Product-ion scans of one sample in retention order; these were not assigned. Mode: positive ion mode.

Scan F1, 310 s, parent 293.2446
96.971 100;
122.054 229;
127.110 288;
140.909 76;
149.104 223;
159.837 212;
160.131 999;
161.130 311;
168.855 241;
179.057 165;
209.084 253;
210.926 417;
229.100 206;
229.124 241;
242.210 306;
250.138 288;
252.969 118;
273.215 311;
274.225 223;
291.187 194;
291.221 270

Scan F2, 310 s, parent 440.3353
92.924 254;
109.092 171;
129.080 228;
151.114 243;
157.177 238;
168.091 202;
175.108 233;
175.129 212;
221.110 223;
256.109 186;
263.093 191;
279.230 259;
298.043 217;
321.242 197;
337.954 197;
349.944 269;
350.686 197;
353.206 238;
357.170 181;
377.919 254;
431.710 274;
440.336 999

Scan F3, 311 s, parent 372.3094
91.053 157;
98.919 183;
99.035 147;
123.118 134;
132.101 157;
147.111 150;
158.988 160;
169.085 170;
205.046 127;
253.212 330;
254.246 382;
256.087 150;
272.054 150;
282.101 144;
313.212 999;
314.218 268;
315.215 137;
328.913 134;
342.170 157;
354.654 163;
370.292 134;
372.308 849

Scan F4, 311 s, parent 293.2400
83.885 160;
113.090 129;
142.114 178;
160.130 999;
160.924 111;
161.132 191;
161.960 138;
162.122 62;
204.146 213;
205.051 151;
273.225 235;
274.215 169;
274.241 164;
275.142 182;
291.153 346;
293.243 559

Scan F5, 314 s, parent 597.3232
167.083 259;
200.140 311;
242.948 311;
245.137 253;
248.165 229;
286.150 394;
305.865 259;
337.124 241;
351.208 259;
435.257 235;
508.815 259;
511.310 270;
515.264 311;
539.359 235;
569.300 364;
580.322 247;
594.351 570;
594.963 288;
595.283 259;
595.311 441;
595.352 241;
597.331 999

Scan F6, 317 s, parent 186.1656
98.072 205;
115.963 291;
127.108 318;
128.106 165;
129.106 337;
142.122 278;
142.958 205;
145.926 258;
146.996 251;
148.096 397;
155.066 410;
158.908 284;
160.823 60;
162.998 271;
184.077 344;
184.152 291;
186.164 999

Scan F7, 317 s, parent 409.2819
127.058 130;
142.025 228;
145.065 268;
187.789 90;
249.142 185;
254.022 145;
271.769 177;
328.975 79;
348.959 169;
362.319 150;
373.284 201;
379.220 138;
391.195 134;
391.290 138;
395.161 87;
397.181 134;
405.990 102;
407.185 193;
407.246 134;
409.279 999

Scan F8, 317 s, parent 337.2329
119.046 139;
165.063 179;
173.092 56;
181.153 161;
201.065 59;
277.183 161;
279.151 139;
290.129 111;
301.202 118;
303.160 93;
321.214 139;
335.225 108;
335.278 124;
337.233 999

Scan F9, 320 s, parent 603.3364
121.093 247;
125.098 259;
153.092 370;
245.137 294;
247.085 270;
269.115 264;
289.103 247;
341.203 282;
347.206 259;
397.220 335;
415.235 999;
416.229 294;
418.243 276;
438.185 259;
440.897 282;
457.893 241;
486.333 270;
511.310 270;
511.958 276;
512.593 347;
568.346 288;
586.331 270

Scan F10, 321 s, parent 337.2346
111.048 69;
189.015 134;
190.881 46;
207.066 184;
249.198 189;
252.972 152;
258.219 138;
273.185 120;
279.214 184;
287.147 203;
297.885 216;
310.757 262;
335.150 193;
335.179 212;
335.215 322;
335.296 166;
337.236 999

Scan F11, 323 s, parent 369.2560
177.105 152;
178.110 223;
184.141 290;
185.079 219;
187.132 170;
195.141 156;
205.049 299;
229.091 201;
229.151 210;
239.096 210;
242.195 183;
254.056 152;
264.023 205;
265.085 263;
267.947 147;
268.261 999;
276.073 165;
287.160 156;
309.156 214;
313.950 138;
358.295 214;
369.260 308

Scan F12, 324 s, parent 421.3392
109.096 264;
111.040 305;
146.058 333;
219.056 402;
229.061 236;
236.038 291;
303.950 229;
304.283 236;
318.277 999;
319.308 298;
336.043 312;
361.217 250;
362.110 270;
363.149 527;
363.991 222;
381.137 243;
400.133 264;
419.118 347;
419.195 298;
419.244 416;
419.259 243;
419.271 486

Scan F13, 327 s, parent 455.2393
95.083 461;
152.067 472;
157.099 680;
174.028 461;
233.108 417;
269.209 428;
273.951 329;
281.146 340;
285.141 593;
322.206 329;
335.190 472;
365.241 417;
369.333 604;
370.133 560;
386.098 384;
387.178 439;
412.184 373;
414.280 406;
452.213 461;
453.162 362;
453.260 384;
455.238 999

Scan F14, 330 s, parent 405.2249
131.085 284;
159.003 179;
171.100 234;
191.034 188;
199.074 229;
236.946 179;
255.050 179;
286.995 188;
291.211 206;
320.148 197;
323.210 170;
328.675 183;
347.262 188;
359.743 215;
364.245 192;
365.135 202;
367.362 174;
372.234 197;
376.207 183;
403.248 330;
403.277 192;
405.222 999

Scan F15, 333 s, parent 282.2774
97.100 160;
115.963 359;
139.106 359;
194.196 250;
199.108 352;
221.187 186;
240.995 301;
255.861 58;
264.994 64;
265.146 269;
265.224 141;
265.775 77;
265.870 77;
266.038 70;
266.275 218;
280.139 166;
282.277 999

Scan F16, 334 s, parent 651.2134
95.038 73;
107.079 71;
135.003 73;
139.938 82;
208.917 73;
209.775 99;
239.179 82;
308.155 68;
310.266 90;
337.100 999;
338.113 179;
339.122 68;
340.196 84;
390.368 86;
425.046 70;
433.212 90;
463.282 119;
607.399 102;
616.102 84;
647.441 79;
649.306 68;
649.390 90

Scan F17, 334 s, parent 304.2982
136.110 291;
160.036 370;
188.108 278;
230.137 298;
232.747 146;
259.012 278;
264.968 311;
304.298 999

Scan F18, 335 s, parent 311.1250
94.067 148;
119.087 185;
127.071 165;
136.101 125;
141.103 113;
142.920 96;
142.940 110;
143.937 136;
171.026 122;
177.049 139;
205.074 104;
225.789 58;
227.956 110;
240.189 130;
251.073 107;
268.251 67;
271.011 122;
275.198 96;
291.184 98;
296.163 119;
296.283 136;
311.126 999

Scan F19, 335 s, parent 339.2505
109.975 105;
131.082 135;
136.934 74;
219.014 145;
225.108 125;
260.109 199;
282.177 162;
299.168 138;
300.158 192;
305.099 88;
317.174 142;
319.763 165;
321.238 142;
334.348 71;
336.937 78;
337.043 81;
337.104 999;
337.144 115;
337.196 138;
337.201 108;
337.216 179;
339.248 840

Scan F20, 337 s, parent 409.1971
105.064 143;
152.084 118;
158.958 130;
198.948 179;
209.170 204;
249.132 147;
253.143 224;
261.108 155;
275.201 135;
275.244 147;
308.285 171;
323.199 200;
327.384 155;
338.349 77;
344.962 204;
348.167 151;
365.153 126;
390.093 126;
391.797 228;
392.246 86;
407.234 163;
409.198 999

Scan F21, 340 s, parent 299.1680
123.114 495;
135.082 411;
178.075 302;
192.884 294;
196.081 319;
237.115 319;
239.006 327;
239.120 285;
250.081 185;
252.251 344;
258.254 344;
261.147 311;
261.221 151;
266.284 462;
284.180 403;
284.289 999;
299.168 168

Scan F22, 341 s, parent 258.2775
81.053 24;
117.056 25;
119.083 24;
133.015 29;
136.092 20;
139.110 20;
140.917 22;
169.938 30;
171.102 22;
177.969 26;
181.998 24;
193.020 25;
222.088 33;
230.189 21;
233.121 26;
239.228 22;
240.266 48;
241.272 25;
252.138 32;
256.262 27;
256.300 123;
258.277 999

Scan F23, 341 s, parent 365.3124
122.905 141;
133.079 135;
173.018 151;
186.012 182;
190.136 94;
239.154 126;
248.043 160;
256.868 107;
279.297 151;
302.942 113;
310.859 101;
314.988 160;
319.152 122;
327.172 113;
327.284 138;
329.231 113;
340.083 132;
346.691 141;
348.264 145;
363.115 104;
363.207 148;
365.311 999

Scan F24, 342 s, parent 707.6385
207.131 406;
255.222 382;
259.884 398;
264.894 343;
277.162 421;
297.215 375;
298.108 328;
300.988 359;
365.314 999;
366.317 390;
431.268 382;
467.327 336;
483.314 367;
519.369 328;
521.376 312;
533.349 304;
535.235 320;
543.489 312;
645.838 312;
685.325 320;
705.074 351;
705.465 304

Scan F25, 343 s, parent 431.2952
141.087 706;
191.108 431;
196.963 741;
225.129 706;
287.933 723;
298.270 741;
313.165 603;
337.219 723;
344.124 551;
344.324 689;
353.008 551;
367.817 999;
371.091 741;
382.451 895;
402.732 654;
410.207 585;
413.231 913;
413.260 706;
419.187 603;
429.159 517;
429.217 620;
431.289 620

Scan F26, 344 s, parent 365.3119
95.046 358;
135.112 149;
159.008 338;
165.093 385;
189.012 270;
201.135 216;
204.090 277;
251.945 263;
254.866 128;
255.104 364;
276.967 203;
281.296 317;
285.167 304;
303.184 310;
309.184 189;
347.169 419;
347.217 223;
360.264 122;
363.191 324;
363.251 297;
365.311 999

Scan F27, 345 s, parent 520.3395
98.983 180;
104.104 173;
124.998 148;
173.039 220;
184.068 270;
263.232 191;
273.060 162;
291.198 141;
293.198 151;
294.180 191;
304.982 144;
345.207 137;
357.129 148;
420.288 151;
450.522 144;
477.374 166;
504.319 159;
507.802 177;
517.267 162;
517.320 289;
518.440 155;
520.339 999

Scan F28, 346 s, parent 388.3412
107.966 46;
109.109 75;
159.058 70;
167.186 62;
173.094 51;
269.247 215;
270.256 131;
296.067 69;
300.898 46;
304.874 47;
314.039 54;
315.129 54;
315.334 84;
327.226 50;
329.115 44;
329.238 47;
340.017 66;
340.229 70;
371.325 66;
373.271 61;
386.325 133;
388.341 999

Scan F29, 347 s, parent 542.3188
167.119 431;
253.131 431;
338.031 488;
338.126 488;
355.138 466;
355.179 466;
356.245 454;
427.964 443;
433.470 522;
435.357 488;
452.852 590;
476.270 443;
485.210 556;
495.247 466;
498.515 500;
515.729 568;
519.002 477;
520.295 534;
521.330 466;
523.395 590;
539.345 534;
542.323 999

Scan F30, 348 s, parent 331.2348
114.984 93;
132.953 58;
151.143 86;
159.946 70;
163.145 86;
194.019 60;
196.070 84;
198.057 47;
215.048 84;
215.106 125;
229.990 53;
264.962 60;
271.067 90;
271.200 999;
272.209 171;
273.221 76;
273.925 43;
313.211 107;
313.246 76;
329.166 62;
329.213 72

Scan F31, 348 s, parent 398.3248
111.116 100;
127.099 88;
139.017 113;
151.143 125;
200.013 95;
210.046 80;
221.925 90;
229.739 100;
237.811 151;
254.964 83;
257.139 118;
266.178 110;
267.029 85;
281.244 412;
282.277 341;
307.074 110;
317.270 95;
319.173 95;
347.744 118;
379.298 95;
396.278 221;
398.324 999

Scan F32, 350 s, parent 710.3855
165.096 999;
222.839 692;
227.188 661;
277.225 676;
295.212 891;
311.104 692;
353.232 646;
355.161 676;
400.340 630;
403.252 676;
404.299 584;
405.316 707;
431.921 815;
439.799 615;
448.147 861;
456.812 968;
485.188 799;
600.012 630;
601.207 769;
680.906 584;
693.408 584;
700.990 799

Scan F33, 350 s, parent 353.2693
137.127 455;
142.039 366;
158.971 384;
211.062 392;
222.058 366;
222.987 508;
245.224 330;
249.160 401;
251.254 330;
255.226 490;
264.975 500;
277.225 419;
292.963 392;
295.229 357;
299.247 446;
331.198 348;
333.894 321;
338.327 375;
351.118 731;
351.217 999;
351.291 428;
353.267 722

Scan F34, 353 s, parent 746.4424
227.193 577;
228.204 633;
231.116 577;
250.806 703;
316.186 577;
358.129 563;
365.207 548;
421.339 732;
422.367 619;
424.209 591;
474.231 563;
487.013 563;
515.291 548;
535.193 605;
605.332 577;
614.063 577;
689.295 619;
692.716 689;
698.347 647;
741.323 999;
743.398 633;
744.439 858

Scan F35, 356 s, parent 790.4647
111.038 833;
124.070 703;
199.968 721;
324.707 962;
345.236 833;
359.023 851;
409.208 721;
429.229 666;
436.167 740;
466.252 943;
475.224 833;
520.776 629;
526.939 925;
610.971 721;
620.313 999;
714.580 647;
725.431 703;
755.325 703;
756.441 906;
759.794 906;
787.958 721;
788.429 666

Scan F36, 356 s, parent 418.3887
102.087 136;
189.892 90;
211.138 121;
238.982 117;
271.025 143;
273.099 106;
291.092 98;
312.331 155;
313.214 136;
319.105 124;
333.196 113;
335.095 143;
353.170 181;
359.155 117;
363.676 117;
366.097 106;
377.149 109;
394.188 147;
407.901 143;
411.203 158;
416.779 128;
418.387 999

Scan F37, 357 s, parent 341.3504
88.068 170;
130.027 148;
156.091 157;
164.074 197;
188.012 134;
193.050 130;
255.247 206;
259.795 188;
282.271 99;
289.086 188;
296.293 246;
297.881 72;
298.737 224;
299.147 264;
301.046 175;
318.800 148;
325.195 184;
339.176 134;
339.210 63;
339.309 179;
339.334 179;
341.352 999

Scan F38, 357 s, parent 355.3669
163.143 183;
190.188 191;
214.059 146;
265.240 216;
271.726 166;
282.288 158;
293.198 162;
296.180 166;
296.294 795;
297.202 171;
297.296 262;
313.183 999;
313.284 166;
314.186 337;
315.181 420;
331.193 162;
332.202 146;
337.266 175;
338.350 291;
340.318 146;
353.187 162;
355.367 362

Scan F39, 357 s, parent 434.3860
253.191 272;
287.154 325;
310.315 340;
319.187 325;
323.121 288;
333.124 394;
351.138 689;
369.138 575;
377.339 333;
385.192 348;
386.709 333;
392.165 522;
392.660 318;
393.169 295;
405.256 424;
406.154 280;
410.163 386;
419.338 272;
424.755 318;
428.170 303;
432.261 280;
434.384 999

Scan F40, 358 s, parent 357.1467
95.085 171;
179.049 98;
240.880 147;
245.221 101;
260.218 104;
263.231 98;
267.140 116;
267.273 144;
269.249 119;
294.176 107;
296.290 205;
297.288 199;
299.846 174;
314.178 110;
314.208 119;
315.125 131;
315.175 125;
318.970 95;
321.324 131;
355.156 257;
355.365 339;
357.147 999

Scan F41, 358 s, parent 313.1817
135.003 999;
153.087 396;
156.940 714;
159.003 714;
181.113 650;
182.936 666;
185.079 539;
217.037 476;
243.010 634;
256.004 444;
265.214 650;
279.194 729;
284.237 523;
296.869 634;
297.188 666;
298.300 714;
310.886 380;
311.160 380

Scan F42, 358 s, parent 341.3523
93.066 155;
181.172 177;
209.150 159;
254.126 198;
275.984 116;
281.069 194;
282.274 134;
296.293 185;
297.291 155;
323.310 146;
339.169 181;
341.350 999

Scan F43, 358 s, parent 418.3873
104.043 112;
132.103 169;
140.999 182;
264.243 119;
288.078 162;
289.194 149;
292.118 122;
292.193 139;
294.310 152;
296.283 119;
312.320 129;
313.340 149;
327.143 109;
353.108 109;
357.147 159;
369.127 155;
375.150 119;
375.300 109;
375.343 132;
389.178 122;
415.755 172;
418.387 999

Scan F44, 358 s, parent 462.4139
146.109 595;
198.917 730;
215.120 691;
231.077 615;
243.137 769;
268.299 826;
297.088 576;
299.174 672;
308.285 615;
335.150 576;
335.230 999;
337.105 979;
358.058 576;
362.053 769;
369.157 903;
376.180 788;
378.116 653;
391.190 807;
419.093 749;
419.167 595;
427.273 595;
431.855 730

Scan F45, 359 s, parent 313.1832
101.060 521;
105.009 478;
127.110 543;
142.038 174;
142.998 369;
159.011 358;
173.118 337;
176.092 271;
181.083 500;
185.025 489;
235.973 315;
268.136 456;
270.238 510;
273.013 445;
279.193 423;
280.308 456;
285.271 358;
311.142 456;
313.181 999

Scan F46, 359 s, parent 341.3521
106.048 219;
109.100 163;
160.124 197;
163.069 104;
251.203 189;
261.150 234;
281.165 137;
296.289 178;
297.256 149;
297.296 197;
298.307 134;
305.200 160;
322.273 137;
322.323 108;
339.250 234;
339.279 130;
341.349 999

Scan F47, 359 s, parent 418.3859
117.932 200;
188.149 229;
223.127 206;
250.103 229;
253.213 264;
269.091 294;
275.829 188;
294.316 259;
298.142 194;
319.116 188;
351.166 241;
356.346 405;
357.153 229;
358.250 217;
367.183 212;
381.132 282;
396.922 235;
400.252 188;
408.266 264;
416.242 212;
416.391 253;
418.390 999

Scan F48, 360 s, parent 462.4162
189.075 233;
237.109 190;
255.145 238;
262.128 185;
312.332 342;
313.326 176;
313.911 214;
326.150 224;
344.172 228;
347.172 185;
349.129 181;
375.192 304;
382.108 224;
399.655 247;
403.227 200;
426.997 190;
436.208 181;
441.239 200;
449.896 228;
459.301 224;
460.369 214;
462.412 999

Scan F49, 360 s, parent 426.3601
127.107 228;
142.934 189;
145.059 228;
209.092 222;
214.065 222;
273.148 266;
293.201 228;
307.234 228;
307.300 266;
308.266 211;
308.289 522;
312.035 205;
325.141 228;
332.013 255;
335.171 205;
365.157 211;
378.147 200;
410.164 200;
410.219 228;
424.260 222;
424.339 505;
426.356 999

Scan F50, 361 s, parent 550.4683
103.062 281;
107.079 260;
190.039 317;
325.148 317;
357.354 253;
361.186 267;
381.128 331;
405.196 289;
469.264 260;
476.230 401;
485.126 281;
487.299 394;
489.304 274;
491.084 253;
501.284 310;
526.979 359;
527.985 274;
530.274 352;
530.714 317;
533.459 345;
534.305 302;
550.464 999

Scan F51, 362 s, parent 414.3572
121.102 209;
189.968 199;
220.126 235;
225.150 288;
230.080 188;
241.158 209;
277.126 214;
282.291 241;
295.261 398;
296.252 209;
310.167 282;
313.295 183;
322.820 261;
323.213 183;
335.252 173;
339.004 230;
357.157 267;
369.188 235;
371.153 293;
411.752 194;
412.332 214;
414.360 999

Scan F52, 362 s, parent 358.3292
89.093 409;
134.996 291;
157.152 299;
181.049 377;
268.211 259;
269.243 542;
285.063 370;
291.089 393;
291.330 330;
299.160 252;
309.218 291;
321.202 275;
321.318 315;
325.787 283;
328.076 393;
335.190 346;
338.210 362;
338.339 912;
355.372 354;
356.157 519;
356.373 362;
358.328 999

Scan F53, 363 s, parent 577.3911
102.065 223;
111.092 231;
127.883 179;
157.084 155;
189.070 159;
192.100 155;
205.114 163;
213.108 151;
285.097 167;
341.236 163;
357.087 171;
357.143 175;
428.767 151;
482.255 159;
489.696 167;
518.122 187;
531.264 227;
560.338 187;
574.435 199;
575.160 199;
575.356 163;
577.387 999

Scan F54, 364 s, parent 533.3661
101.060 152;
124.078 189;
133.081 131;
203.144 177;
209.118 140;
255.002 158;
276.149 155;
279.180 140;
334.760 125;
347.210 134;
347.877 149;
355.295 128;
365.146 134;
381.222 155;
400.037 174;
413.146 146;
511.260 174;
530.347 149;
530.425 137;
531.324 128;
531.371 143;
533.364 999

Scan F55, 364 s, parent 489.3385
127.071 254;
228.200 301;
237.081 266;
265.030 201;
299.219 248;
309.029 201;
332.154 242;
365.119 331;
383.171 225;
384.145 236;
389.319 248;
406.138 236;
425.181 331;
426.335 195;
435.759 248;
452.357 242;
473.295 266;
486.403 195;
487.040 230;
487.264 219;
487.299 491;
489.339 999

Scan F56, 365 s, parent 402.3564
111.021 94;
121.023 81;
191.981 81;
231.071 83;
268.162 108;
273.168 83;
283.261 414;
284.264 185;
309.233 77;
321.224 74;
326.345 89;
333.164 79;
348.197 104;
366.230 102;
370.121 111;
374.187 96;
391.198 96;
396.732 98;
399.277 113;
400.252 87;
400.342 300;
402.357 999

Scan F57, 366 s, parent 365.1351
91.006 67;
143.032 61;
148.003 53;
177.110 70;
184.947 34;
220.250 73;
234.883 50;
254.177 90;
270.979 59;
292.170 85;
304.037 62;
306.028 59;
306.213 78;
317.118 69;
322.306 73;
331.078 50;
332.800 53;
363.154 76;
363.186 67;
365.134 999

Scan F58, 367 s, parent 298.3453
98.887 12;
146.995 128;
236.053 126;
236.974 25;
251.219 22;
255.889 84;
256.268 96;
257.244 104;
298.346 999

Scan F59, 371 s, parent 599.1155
125.074 153;
132.071 163;
145.016 103;
151.028 129;
168.106 137;
188.099 148;
221.116 127;
225.054 158;
233.060 113;
258.071 119;
287.126 108;
328.087 108;
359.071 119;
373.294 129;
386.090 105;
388.911 113;
413.247 121;
549.140 105;
578.147 290;
583.869 161;
596.344 171;
599.116 999

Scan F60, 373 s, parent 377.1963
95.081 186;
113.915 119;
138.885 46;
263.193 55;
297.237 999;
298.197 122;
298.240 393;
298.992 58;
299.236 88;
300.197 76;
317.202 88;
321.120 149;
332.307 73;
335.153 113;
336.039 137;
337.047 122;
375.249 116;
377.201 244

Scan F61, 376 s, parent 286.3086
125.014 149;
146.114 77;
174.879 120;
186.941 95;
228.974 90;
241.171 125;
244.885 79;
247.157 79;
259.166 108;
271.211 113;
284.224 133;
284.321 72;
286.307 999

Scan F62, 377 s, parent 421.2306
172.119 71;
221.052 76;
221.972 67;
249.182 62;
252.147 50;
292.793 59;
315.147 50;
322.152 85;
332.144 67;
337.129 78;
341.277 95;
349.160 48;
352.223 98;
363.005 48;
363.247 67;
365.137 57;
392.767 88;
401.228 71;
419.139 78;
419.239 141;
419.293 74;
421.234 999

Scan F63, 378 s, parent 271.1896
78.935 112;
95.087 163;
107.077 107;
119.082 99;
132.085 155;
132.953 93;
134.978 133;
148.857 83;
151.902 93;
155.056 101;
156.135 80;
173.078 120;
197.998 123;
200.039 155;
207.106 136;
229.217 112;
237.222 128;
248.294 99;
253.169 88;
255.212 112;
269.154 109;
271.190 999

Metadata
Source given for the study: Homo sapiens
Acquired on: maXis
Data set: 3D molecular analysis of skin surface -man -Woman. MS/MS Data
